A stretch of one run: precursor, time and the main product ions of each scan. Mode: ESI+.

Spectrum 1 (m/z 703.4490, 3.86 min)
Peak mass Intensity
1 101.0589 0.076
2 116.1058 0.149
3 123.0812 0.114
4 127.0752 0.081
5 145.0863 0.076
6 158.1174 1.000
7 159.1189 0.053
8 217.1193 0.182
9 522.3425 0.108
10 540.3550 0.204
11 541.3682 0.094
12 558.2916 0.041
13 558.3602 0.872
14 559.3649 0.229
15 560.3646 0.079
16 644.0053 0.063

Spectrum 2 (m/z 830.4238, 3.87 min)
Peak mass Intensity
1 159.0915 0.255
2 170.0660 0.216
3 256.1473 0.177
4 257.1476 0.126
5 274.1187 0.129
6 284.1390 0.377
7 412.1942 0.374
8 426.2030 0.119
9 453.5455 0.135
10 499.2308 0.142
11 557.3120 0.487
12 558.3100 0.190
13 681.5238 0.119
14 685.3209 0.129
15 755.1210 0.135
16 825.2614 0.126
17 828.4532 0.135
18 830.4174 1.000

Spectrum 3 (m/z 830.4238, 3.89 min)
Peak mass Intensity
1 159.0924 0.231
2 163.0993 0.108
3 191.0885 0.117
4 256.1509 0.240
5 257.1539 0.287
6 274.1223 0.120
7 274.1719 0.287
8 284.1337 0.126
9 371.1837 0.117
10 412.1947 0.485
11 503.6515 0.114
12 551.6428 0.120
13 557.2572 0.193
14 557.3196 0.395
15 558.3086 0.187
16 685.2989 0.178
17 725.1526 0.114
18 830.4208 1.000

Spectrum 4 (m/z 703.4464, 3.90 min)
Peak mass Intensity
1 83.0495 0.071
2 102.0916 0.064
3 123.0800 0.087
4 127.0755 0.097
5 144.1016 1.000
6 145.1041 0.102
7 162.1120 0.059
8 233.1566 0.078
9 508.3238 0.241
10 509.3335 0.069
11 526.3390 0.156
12 527.3412 0.086
13 544.3469 0.459
14 545.3549 0.102
15 546.3593 0.055
16 703.4496 0.051

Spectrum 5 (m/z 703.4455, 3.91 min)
Peak mass Intensity
1 83.0493 0.059
2 102.0550 0.055
3 102.0919 0.089
4 115.0756 0.050
5 123.0801 0.089
6 127.0755 0.125
7 144.1020 1.000
8 145.1047 0.120
9 162.1128 0.045
10 233.1556 0.053
11 508.3273 0.260
12 509.3312 0.061
13 526.3397 0.258
14 527.3466 0.053
15 544.3486 0.559
16 545.3538 0.171
17 546.3564 0.040
18 703.4438 0.063

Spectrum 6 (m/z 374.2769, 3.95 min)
Peak mass Intensity
1 133.1000 0.047
2 145.1014 0.043
3 147.1170 0.048
4 159.1164 0.070
5 199.1466 0.066
6 213.1638 0.089
7 261.1833 0.042
8 355.2630 1.000
9 356.2651 0.270
10 374.2765 0.149

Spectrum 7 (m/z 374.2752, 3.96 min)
Peak mass Intensity
1 95.0865 0.050
2 119.0874 0.043
3 131.0840 0.045
4 135.1146 0.049
5 145.1001 0.059
6 159.1158 0.106
7 185.1327 0.046
8 199.1484 0.068
9 213.1627 0.125
10 247.1652 0.067
11 261.1799 0.070
12 337.2535 0.058
13 355.2626 1.000
14 356.2646 0.234
15 357.2634 0.056
16 374.2748 0.200

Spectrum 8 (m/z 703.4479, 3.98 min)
Peak mass Intensity
1 83.0497 0.158
2 89.0599 0.043
3 102.0546 0.047
4 102.0907 0.098
5 115.0749 0.047
6 123.0794 0.084
7 127.0757 0.135
8 144.1019 1.000
9 145.1045 0.108
10 162.1130 0.043
11 233.1538 0.054
12 486.3081 0.041
13 508.3273 0.242
14 509.3301 0.068
15 526.3372 0.256
16 527.3420 0.055
17 544.3484 0.539
18 545.3466 0.140

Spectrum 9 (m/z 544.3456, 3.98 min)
Peak mass Intensity
1 84.0785 0.083
2 102.0527 0.145
3 102.0874 0.128
4 123.0781 0.100
5 136.0711 0.077
6 144.1025 1.000
7 240.0787 0.094
8 367.1734 0.088
9 370.9920 0.070
10 408.1664 0.077
11 456.8456 0.070
12 463.1916 0.070
13 495.8278 0.079
14 508.3388 0.083
15 521.2263 0.081
16 526.3431 0.152
17 526.7507 0.079
18 544.3461 0.220

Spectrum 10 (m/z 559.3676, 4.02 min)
Peak mass Intensity
1 78.0950 0.069
2 116.0713 0.095
3 116.1075 0.095
4 123.0794 0.175
5 158.1159 1.000
6 163.0989 0.067
7 206.0793 0.069
8 233.1608 0.069
9 366.3452 0.080
10 415.2115 0.073
11 461.2181 0.082
12 467.6795 0.071
13 476.2092 0.069
14 480.8040 0.069
15 515.0668 0.067
16 519.7737 0.073
17 522.3377 0.103
18 559.3716 0.116

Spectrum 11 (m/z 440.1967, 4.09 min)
Peak mass Intensity
1 101.1122 0.070
2 108.0568 0.072
3 145.0273 0.309
4 177.0546 1.000
5 178.0577 0.130
6 195.1192 0.068
7 224.1201 0.079
8 272.9510 0.087
9 278.0678 0.081
10 291.1338 0.100
11 292.1481 0.072
12 308.0580 0.070
13 310.0544 0.066
14 314.6883 0.066
15 325.1051 0.160
16 370.9300 0.072
17 400.8783 0.083
18 438.2592 0.096

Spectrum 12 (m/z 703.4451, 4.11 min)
Peak mass Intensity
1 83.0490 0.156
2 89.0614 0.059
3 102.0546 0.056
4 102.0912 0.084
5 115.0749 0.061
6 127.0744 0.129
7 144.1019 1.000
8 145.1038 0.070
9 302.1918 0.043
10 486.3102 0.050
11 544.3487 0.276
12 545.3521 0.074
13 703.4512 0.126

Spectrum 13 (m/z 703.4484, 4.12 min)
Peak mass Intensity
1 83.0494 0.131
2 89.0588 0.043
3 102.0549 0.073
4 115.0760 0.080
5 127.0750 0.132
6 144.1015 1.000
7 145.1055 0.096
8 302.1971 0.099
9 544.3495 0.364
10 545.3483 0.156
11 570.3663 0.052
12 644.0191 0.046
13 703.4458 0.195

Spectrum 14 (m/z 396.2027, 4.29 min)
Peak mass Intensity
1 107.0490 0.094
2 134.0952 0.073
3 141.0735 0.066
4 199.0922 0.105
5 200.0964 0.193
6 201.1342 0.073
7 229.1346 0.508
8 251.1722 0.073
9 256.0310 0.068
10 271.1405 0.090
11 289.1519 1.000
12 290.1599 0.250
13 300.0512 0.073
14 321.1550 0.068
15 348.2454 0.083
16 385.1956 0.125
17 394.1853 0.108
18 396.2059 0.202

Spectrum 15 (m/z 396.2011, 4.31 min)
Peak mass Intensity
1 96.0879 0.058
2 133.0984 0.050
3 168.1137 0.172
4 221.0686 0.050
5 226.7362 0.054
6 229.1341 0.106
7 251.0212 0.061
8 289.1222 0.063
9 289.1545 1.000
10 290.1128 0.089
11 290.1559 0.150
12 303.1511 0.067
13 309.1031 0.065
14 324.8912 0.050
15 347.9868 0.070
16 394.1023 0.096
17 394.1571 0.058
18 394.1924 0.161

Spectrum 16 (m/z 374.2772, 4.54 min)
Peak mass Intensity
1 145.1006 0.057
2 159.1171 0.044
3 185.1324 0.041
4 199.1476 0.059
5 213.1639 0.063
6 227.1794 0.046
7 239.1796 0.094
8 245.1538 0.089
9 254.2034 0.064
10 337.2520 0.056
11 355.2634 1.000
12 356.2668 0.291
13 374.2768 0.098

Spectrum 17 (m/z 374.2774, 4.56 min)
Peak mass Intensity
1 145.1014 0.061
2 159.1171 0.047
3 199.1484 0.046
4 213.1636 0.054
5 227.1783 0.047
6 239.1802 0.073
7 245.1539 0.059
8 254.2036 0.056
9 337.2510 0.051
10 355.2632 1.000
11 356.2661 0.323
12 374.2792 0.096

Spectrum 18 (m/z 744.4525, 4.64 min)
Peak mass Intensity
1 112.0748 0.164
2 127.0702 0.106
3 147.0442 0.135
4 168.1016 0.212
5 169.0866 0.355
6 186.1130 1.000
7 187.1148 0.151
8 262.1328 0.101
9 331.0930 0.085
10 344.2015 0.138
11 513.5024 0.090
12 529.7479 0.109
13 555.2841 0.090
14 586.3421 0.090
15 597.1675 0.106
16 600.2084 0.085
17 668.3830 0.085
18 716.2815 0.098

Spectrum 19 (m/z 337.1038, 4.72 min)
Peak mass Intensity
1 117.9945 0.088
2 120.0884 0.069
3 173.0581 0.083
4 191.0070 0.062
5 234.0597 0.062
6 277.1808 0.071
7 279.7633 0.071
8 282.9485 0.064
9 285.0670 0.071
10 285.9472 0.062
11 295.1022 0.057
12 299.1518 0.071
13 300.9239 0.066
14 303.1014 0.071
15 329.1676 0.064
16 331.2148 0.133
17 335.2275 0.059
18 337.1017 1.000

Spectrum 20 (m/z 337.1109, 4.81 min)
Peak mass Intensity
1 76.9722 0.727
2 115.0468 0.879
3 159.1231 0.758
4 174.1293 0.758
5 227.1562 0.697
6 234.9547 1.000
7 250.1240 0.727
8 251.1806 0.727
9 253.9404 0.909
10 265.1186 0.939
11 284.0230 0.758
12 294.1796 0.758
13 296.0111 0.758
14 308.1301 0.879
15 310.9138 0.849
16 315.0683 0.909
17 320.1693 0.909
18 335.0054 1.000

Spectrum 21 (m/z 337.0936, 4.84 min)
Peak mass Intensity
1 160.0702 0.512
2 185.1132 0.732
3 209.9932 0.683
4 222.8739 0.756
5 233.1528 0.537
6 236.1533 0.634
7 262.1326 0.756
8 275.1313 0.951
9 286.0388 0.829
10 291.2462 0.732
11 292.1870 1.000
12 306.0223 0.585
13 309.8445 0.537
14 315.0764 0.537
15 321.1299 0.634
16 322.3210 0.659
17 327.9401 0.707
18 335.2156 0.537

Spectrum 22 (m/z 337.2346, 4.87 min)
Peak mass Intensity
1 93.0747 0.034
2 162.1021 0.026
3 171.1122 0.025
4 199.9306 0.027
5 227.0472 0.025
6 228.9771 0.029
7 232.0854 0.028
8 246.1118 0.027
9 263.8376 0.034
10 269.0690 0.034
11 280.0941 0.026
12 307.0798 0.032
13 313.0304 0.030
14 314.8538 0.025
15 314.8765 0.027
16 318.8691 0.037
17 325.2097 0.029
18 337.2327 1.000

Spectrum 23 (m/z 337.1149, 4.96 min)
Peak mass Intensity
1 149.1361 0.512
2 170.0873 0.878
3 174.8759 0.634
4 199.1435 0.585
5 211.9812 0.683
6 221.0853 0.512
7 230.1183 0.537
8 250.9355 0.537
9 260.9677 0.829
10 265.1343 0.561
11 276.8886 0.780
12 282.9404 0.732
13 287.0113 0.561
14 303.1328 0.829
15 312.1115 0.585
16 322.0057 0.634
17 332.2178 0.976
18 335.1920 1.000

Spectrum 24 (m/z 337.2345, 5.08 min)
Peak mass Intensity
1 137.0592 0.328
2 153.8886 0.359
3 178.9450 0.359
4 201.0292 0.359
5 231.8658 0.469
6 237.9690 0.344
7 239.8569 0.735
8 255.8899 0.375
9 258.0648 0.484
10 259.0929 0.359
11 295.1525 0.531
12 311.0116 0.359
13 316.0319 0.375
14 318.2303 0.312
15 331.2180 0.437
16 333.2013 0.312
17 335.2235 1.000
18 337.2388 0.719

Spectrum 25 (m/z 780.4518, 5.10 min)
Peak mass Intensity
1 309.1710 0.075
2 330.1518 0.070
3 348.8636 0.088
4 423.2118 0.068
5 431.2036 0.070
6 507.1553 0.068
7 530.1675 0.068
8 541.2539 0.064
9 588.3561 0.075
10 596.8632 0.092
11 622.3608 0.079
12 623.3737 0.079
13 640.5154 0.064
14 673.0567 0.066
15 682.0215 0.075
16 735.2214 0.070
17 773.6496 0.068
18 780.4456 1.000

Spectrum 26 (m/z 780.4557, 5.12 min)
Peak mass Intensity
1 99.9884 0.078
2 147.0659 0.095
3 186.0748 0.073
4 191.1866 0.081
5 214.1246 0.089
6 275.1568 0.073
7 329.1696 0.081
8 404.8303 0.075
9 415.0104 0.092
10 464.2243 0.084
11 469.9314 0.087
12 493.1082 0.084
13 513.2604 0.112
14 553.0856 0.084
15 674.4520 0.078
16 742.9857 0.089
17 749.0579 0.089
18 780.4496 1.000

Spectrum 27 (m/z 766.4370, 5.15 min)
Peak mass Intensity
1 123.0073 0.099
2 153.0378 0.102
3 192.0731 0.112
4 253.9611 0.105
5 294.9820 0.096
6 363.9125 0.134
7 365.0817 0.096
8 385.4188 0.099
9 423.1327 0.096
10 469.2545 0.102
11 504.1355 0.102
12 510.2924 0.099
13 591.3484 0.211
14 608.3438 0.192
15 609.0115 0.102
16 650.9908 0.137
17 725.1086 0.102
18 766.4336 1.000

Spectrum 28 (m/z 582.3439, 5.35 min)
Peak mass Intensity
1 127.0835 0.113
2 146.0611 0.302
3 158.1092 0.140
4 174.0535 0.140
5 192.0663 1.000
6 260.8790 0.103
7 337.2404 0.120
8 349.4325 0.123
9 355.2539 0.136
10 356.0184 0.123
11 373.2735 0.106
12 441.4970 0.146
13 486.8021 0.130
14 519.1964 0.110
15 532.3110 0.106
16 537.1843 0.126
17 548.7651 0.150
18 580.2793 0.173

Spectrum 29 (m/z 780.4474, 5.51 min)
Peak mass Intensity
1 155.0053 0.064
2 214.0733 0.062
3 256.1002 0.084
4 293.1257 0.088
5 423.2325 0.070
6 432.2410 0.075
7 440.2665 0.066
8 530.2924 0.081
9 540.3387 0.062
10 548.3253 0.070
11 622.3631 0.152
12 631.0071 0.084
13 640.0068 0.073
14 644.6843 0.070
15 678.4412 0.066
16 683.3773 0.073
17 693.7812 0.106
18 780.4546 1.000

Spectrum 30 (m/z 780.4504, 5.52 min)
Peak mass Intensity
1 171.9643 0.056
2 200.1291 0.058
3 292.8604 0.050
4 301.1277 0.053
5 365.1833 0.056
6 376.8129 0.048
7 409.9263 0.060
8 423.2361 0.061
9 436.1270 0.051
10 508.2869 0.155
11 604.3480 0.121
12 605.3422 0.048
13 622.3338 0.050
14 622.3731 0.061
15 680.2554 0.056
16 728.4099 0.056
17 759.1390 0.056
18 780.4481 1.000

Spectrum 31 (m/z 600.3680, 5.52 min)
Peak mass Intensity
1 104.0719 0.087
2 113.0603 0.412
3 140.0659 0.087
4 146.0659 0.103
5 200.1264 1.000
6 215.1746 0.087
7 337.2251 0.096
8 349.8966 0.113
9 358.8981 0.161
10 386.9658 0.109
11 397.0255 0.090
12 470.4141 0.161
13 537.2761 0.109
14 539.8501 0.109
15 555.7249 0.087
16 575.1528 0.093
17 580.2364 0.113
18 598.3065 0.106

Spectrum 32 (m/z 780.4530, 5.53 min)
Peak mass Intensity
1 217.0945 0.059
2 356.0138 0.055
3 358.0396 0.059
4 408.8541 0.063
5 446.2885 0.061
6 477.2698 0.055
7 508.2824 0.057
8 524.5009 0.066
9 533.2153 0.055
10 576.8403 0.102
11 585.1849 0.072
12 588.1075 0.055
13 703.1466 0.068
14 730.1219 0.061
15 736.9880 0.066
16 741.0139 0.057
17 774.0892 0.066
18 780.4487 1.000

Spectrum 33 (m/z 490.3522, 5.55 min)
Peak mass Intensity
1 95.0851 0.174
2 121.1026 0.089
3 162.1107 0.102
4 175.0849 0.082
5 189.1635 0.108
6 236.2359 0.118
7 243.0501 0.095
8 252.9599 0.085
9 296.9845 0.089
10 342.2431 0.102
11 344.2552 0.105
12 361.3014 0.118
13 400.7877 0.095
14 413.3026 0.085
15 419.1797 0.141
16 437.1931 0.148
17 457.5549 0.105
18 490.3533 1.000

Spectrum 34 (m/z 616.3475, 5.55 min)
Peak mass Intensity
1 206.9675 0.273
2 243.9419 0.496
3 245.9412 0.388
4 249.9288 0.331
5 265.9421 0.345
6 267.9391 0.295
7 269.9375 0.374
8 270.9428 0.273
9 274.9296 0.353
10 287.9461 0.281
11 302.3076 0.302
12 313.2781 1.000
13 393.9726 0.417
14 477.5661 0.295
15 477.9949 0.432
16 514.2900 0.345
17 540.0104 0.475
18 616.3563 0.633

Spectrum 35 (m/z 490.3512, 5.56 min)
Peak mass Intensity
1 85.0285 0.113
2 133.1046 0.100
3 156.0900 0.110
4 279.9180 0.106
5 318.2159 0.093
6 327.0807 0.096
7 354.1115 0.096
8 401.0031 0.110
9 401.1715 0.110
10 412.0737 0.096
11 419.1754 0.289
12 429.1613 0.130
13 430.6792 0.093
14 432.8443 0.103
15 442.1705 0.123
16 442.2045 0.096
17 461.7002 0.113
18 490.3501 1.000

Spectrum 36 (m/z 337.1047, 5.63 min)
Peak mass Intensity
1 85.0980 0.085
2 109.0649 0.109
3 136.9198 0.157
4 140.0652 0.078
5 165.0591 0.082
6 180.0401 0.078
7 189.0862 0.082
8 213.0857 0.061
9 236.9286 0.078
10 237.0906 0.061
11 282.9021 0.078
12 283.1906 0.065
13 292.9563 0.075
14 293.0118 0.106
15 308.8367 0.072
16 317.1067 0.068
17 330.9157 0.085
18 337.1059 1.000

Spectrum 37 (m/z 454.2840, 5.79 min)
Peak mass Intensity
1 83.0852 0.047
2 125.0589 0.055
3 135.0461 0.054
4 180.9530 0.047
5 223.1072 0.054
6 257.2649 0.049
7 269.1193 0.070
8 271.0982 0.058
9 283.2800 0.049
10 311.2627 0.131
11 313.2716 1.000
12 314.2751 0.156
13 328.9120 0.048
14 395.2083 0.052
15 434.0463 0.058
16 452.3168 0.057

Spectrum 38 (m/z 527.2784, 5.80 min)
Peak mass Intensity
1 142.0243 0.375
2 142.9382 1.000
3 221.9875 0.097
4 331.0999 0.117
5 339.2785 0.197
6 341.3040 0.727
7 342.0664 0.097
8 342.3092 0.188
9 343.2802 0.120
10 346.0750 0.100
11 355.3175 0.132
12 397.2177 0.114
13 421.2707 0.264
14 476.0978 0.100
15 494.0203 0.100
16 507.5774 0.091
17 508.3034 0.135
18 527.2769 0.431

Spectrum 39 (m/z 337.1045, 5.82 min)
Peak mass Intensity
1 132.9294 0.058
2 153.0913 0.087
3 201.8635 0.049
4 211.0231 0.087
5 237.0359 0.058
6 246.9888 0.046
7 249.1825 0.052
8 261.0399 0.052
9 264.2667 0.046
10 307.1212 0.075
11 308.9106 0.058
12 318.3019 0.046
13 329.1422 0.061
14 331.1906 0.058
15 335.2335 0.046
16 337.1034 1.000

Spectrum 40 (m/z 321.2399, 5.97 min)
Peak mass Intensity
1 83.0856 0.042
2 85.0688 0.060
3 95.0840 0.030
4 111.1396 0.040
5 138.0952 0.068
6 163.1451 0.038
7 182.9946 0.034
8 204.1916 0.039
9 211.9650 0.042
10 245.2188 0.033
11 245.2716 0.035
12 248.1499 0.031
13 280.1606 0.034
14 281.2461 0.104
15 293.1451 0.036
16 306.1720 0.049
17 316.2108 0.039
18 321.2383 1.000

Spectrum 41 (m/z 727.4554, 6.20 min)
Peak mass Intensity
1 104.1054 0.137
2 214.1176 0.083
3 272.0821 0.087
4 276.8878 0.090
5 281.8849 0.093
6 282.8754 0.087
7 298.2262 0.130
8 301.0016 0.100
9 340.1905 0.087
10 341.1672 0.093
11 377.2141 0.090
12 381.2309 0.087
13 383.1510 0.113
14 432.1364 0.093
15 484.1168 0.087
16 641.3428 0.110
17 656.6068 0.120
18 727.4562 1.000

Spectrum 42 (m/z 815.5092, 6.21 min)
Peak mass Intensity
1 162.9154 0.056
2 184.0732 0.448
3 185.0583 0.053
4 185.0804 0.116
5 223.8521 0.053
6 272.9523 0.058
7 289.0907 0.053
8 332.1171 0.062
9 341.3019 0.058
10 408.1750 0.058
11 466.8250 0.071
12 478.4848 0.053
13 488.2819 0.053
14 591.7750 0.062
15 688.9780 0.073
16 769.9045 0.060
17 813.6885 0.071
18 815.5096 1.000

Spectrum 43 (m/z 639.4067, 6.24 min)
Peak mass Intensity
1 76.0765 0.051
2 157.0161 0.052
3 188.0927 0.046
4 215.0846 0.042
5 275.1840 0.044
6 281.1534 0.046
7 421.1952 0.044
8 459.2461 0.063
9 476.1708 0.068
10 548.0280 0.042
11 548.8194 0.047
12 553.7124 0.044
13 554.2891 0.061
14 564.8041 0.051
15 567.3151 0.058
16 583.1602 0.051
17 603.2395 0.046
18 639.4069 1.000

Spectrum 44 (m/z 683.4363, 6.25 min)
Peak mass Intensity
1 185.0757 0.024
2 188.0766 0.024
3 212.0105 0.024
4 213.1610 0.028
5 215.0737 0.024
6 224.9413 0.021
7 232.9080 0.024
8 372.1180 0.028
9 388.3207 0.025
10 472.2146 0.022
11 483.3213 0.021
12 532.3097 0.022
13 537.2631 0.031
14 562.6635 0.024
15 603.3464 0.025
16 633.5975 0.023
17 645.0038 0.026
18 683.4351 1.000

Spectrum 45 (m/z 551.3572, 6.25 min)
Peak mass Intensity
1 136.9339 0.048
2 148.0467 0.045
3 199.0989 0.052
4 287.1394 0.035
5 382.9316 0.055
6 412.3083 0.037
7 453.2301 0.041
8 463.1469 0.035
9 465.2494 0.078
10 500.0250 0.045
11 502.2580 0.038
12 512.7723 0.038
13 520.2203 0.038
14 525.2430 0.046
15 541.9825 0.048
16 548.4031 0.057
17 549.2735 0.048
18 551.3560 1.000

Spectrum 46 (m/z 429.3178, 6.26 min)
Peak mass Intensity
1 115.0337 0.103
2 141.0135 0.094
3 149.1320 0.077
4 163.1159 0.081
5 165.1000 0.116
6 192.1787 0.087
7 193.0277 0.084
8 290.1818 0.084
9 299.2764 0.119
10 319.1830 0.094
11 329.2017 0.110
12 342.9408 0.084
13 406.1679 0.084
14 412.1748 0.097
15 419.7589 0.084
16 427.2961 0.194
17 427.3230 0.194
18 429.3183 1.000

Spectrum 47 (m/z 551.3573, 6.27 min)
Peak mass Intensity
1 155.0198 0.022
2 164.1534 0.021
3 201.8270 0.026
4 208.9684 0.022
5 235.0274 0.042
6 303.1572 0.022
7 313.3072 0.022
8 378.1643 0.030
9 407.2585 0.023
10 422.2050 0.022
11 456.5045 0.030
12 465.2446 0.029
13 494.2888 0.027
14 510.2592 0.036
15 517.9910 0.023
16 526.3020 0.031
17 549.3006 0.031
18 551.3565 1.000

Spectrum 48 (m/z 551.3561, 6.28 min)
Peak mass Intensity
1 157.1260 0.013
2 257.1980 0.014
3 273.9581 0.013
4 315.1435 0.015
5 318.6897 0.019
6 323.2563 0.015
7 353.2230 0.014
8 408.2223 0.015
9 422.2029 0.013
10 465.2402 0.023
11 471.1986 0.019
12 479.2201 0.014
13 505.2567 0.014
14 548.2865 0.016
15 548.4061 0.017
16 548.4677 0.014
17 549.2764 0.014
18 551.3553 1.000

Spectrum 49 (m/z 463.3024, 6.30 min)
Peak mass Intensity
1 80.9466 0.024
2 164.0725 0.020
3 165.0871 0.050
4 219.1378 0.023
5 219.9640 0.022
6 236.1728 0.019
7 240.9140 0.020
8 241.1078 0.027
9 249.2116 0.018
10 287.1160 0.019
11 292.3068 0.034
12 293.2588 0.027
13 299.2310 0.022
14 310.3116 0.023
15 327.2841 0.024
16 357.2389 0.064
17 435.7447 0.028
18 463.3021 1.000

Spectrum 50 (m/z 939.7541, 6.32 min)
Peak mass Intensity
1 321.2090 0.100
2 339.2209 0.458
3 340.2257 0.095
4 345.2368 0.127
5 357.2319 0.494
6 358.2346 0.088
7 375.2425 0.209
8 376.2467 0.049
9 639.4882 1.000
10 640.4915 0.386
11 641.4941 0.087

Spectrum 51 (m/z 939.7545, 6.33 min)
Peak mass Intensity
1 321.2097 0.083
2 339.2208 0.348
3 340.2244 0.078
4 345.2378 0.092
5 357.2314 0.401
6 358.2356 0.072
7 375.2417 0.196
8 639.4879 1.000
9 640.4916 0.385
10 641.4918 0.084

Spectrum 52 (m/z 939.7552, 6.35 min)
Peak mass Intensity
1 321.2113 0.084
2 339.2207 0.273
3 340.2226 0.067
4 345.2380 0.059
5 357.2306 0.398
6 358.2340 0.072
7 375.2420 0.161
8 639.4880 1.000
9 640.4924 0.347
10 641.4937 0.092

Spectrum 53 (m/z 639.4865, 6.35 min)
Peak mass Intensity
1 321.2142 0.118
2 339.2218 0.531
3 340.2247 0.089
4 357.2299 0.445
5 358.2324 0.142
6 375.2410 0.171
7 376.2433 0.048
8 639.4880 1.000

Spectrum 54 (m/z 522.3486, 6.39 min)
Peak mass Intensity
1 104.1049 0.224
2 178.1705 0.090
3 184.0733 1.000
4 221.2304 0.087
5 278.2286 0.078
6 307.0998 0.093
7 341.2999 0.276
8 342.3128 0.134
9 343.2181 0.099
10 357.2375 0.087
11 446.8596 0.081
12 464.2838 0.099
13 483.2596 0.127
14 508.2955 0.127
15 519.8416 0.087
16 520.3238 0.093
17 520.3522 0.099
18 520.3797 0.090

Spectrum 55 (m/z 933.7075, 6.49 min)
Peak mass Intensity
1 337.2067 0.085
2 343.2227 0.245
3 355.2159 0.478
4 356.2181 0.101
5 373.2260 0.349
6 374.2304 0.063
7 635.4567 1.000
8 636.4594 0.396
9 637.4601 0.088
10 641.4716 0.049

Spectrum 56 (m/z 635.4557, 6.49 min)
Peak mass Intensity
1 321.2395 0.067
2 337.1041 0.103
3 337.2048 0.223
4 355.2161 1.000
5 356.2196 0.157
6 373.2266 0.683
7 374.2272 0.095
8 635.4568 0.623

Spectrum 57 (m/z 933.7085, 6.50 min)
Peak mass Intensity
1 337.2061 0.078
2 343.2196 0.210
3 355.2159 0.536
4 356.2189 0.083
5 373.2256 0.295
6 374.2304 0.086
7 635.4553 1.000
8 636.4608 0.340
9 637.4618 0.084
10 657.4296 0.041

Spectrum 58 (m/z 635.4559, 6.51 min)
Peak mass Intensity
1 321.2450 0.167
2 337.1073 0.111
3 337.1954 0.165
4 343.2260 0.059
5 355.2160 0.976
6 356.2231 0.150
7 373.2245 0.991
8 374.2413 0.118
9 396.2319 0.074
10 635.4567 1.000

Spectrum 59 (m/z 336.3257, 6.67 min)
Peak mass Intensity
1 83.0849 0.471
2 109.0982 0.490
3 111.1106 0.588
4 114.0921 0.784
5 123.1176 1.000
6 164.1548 0.628
7 168.1431 0.412
8 189.0071 0.490
9 193.1915 0.392
10 199.0700 0.608
11 203.1191 0.510
12 207.2140 0.529
13 226.2079 0.588
14 235.1181 0.529
15 319.2953 0.843
16 320.2952 0.686
17 325.7107 0.510
18 331.1357 0.451

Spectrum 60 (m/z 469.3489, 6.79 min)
Peak mass Intensity
1 85.0857 0.061
2 106.0490 0.071
3 136.9385 0.061
4 155.0094 0.069
5 197.0072 0.081
6 204.8217 0.066
7 229.0408 0.066
8 250.9577 0.076
9 273.1798 0.079
10 335.0104 0.064
11 335.1910 0.084
12 366.2818 0.102
13 374.7256 0.064
14 379.0473 0.066
15 401.1854 0.061
16 466.4246 0.064
17 467.3572 0.183
18 469.3499 1.000

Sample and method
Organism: Homo sapiens
Acquired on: impact
Study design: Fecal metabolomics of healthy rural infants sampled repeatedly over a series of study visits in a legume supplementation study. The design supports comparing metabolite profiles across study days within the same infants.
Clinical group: healthy
Extract: ethanol-water (9:1)
Material: feces
Time: day 18
Method: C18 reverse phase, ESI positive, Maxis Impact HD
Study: Malawi Legume Study
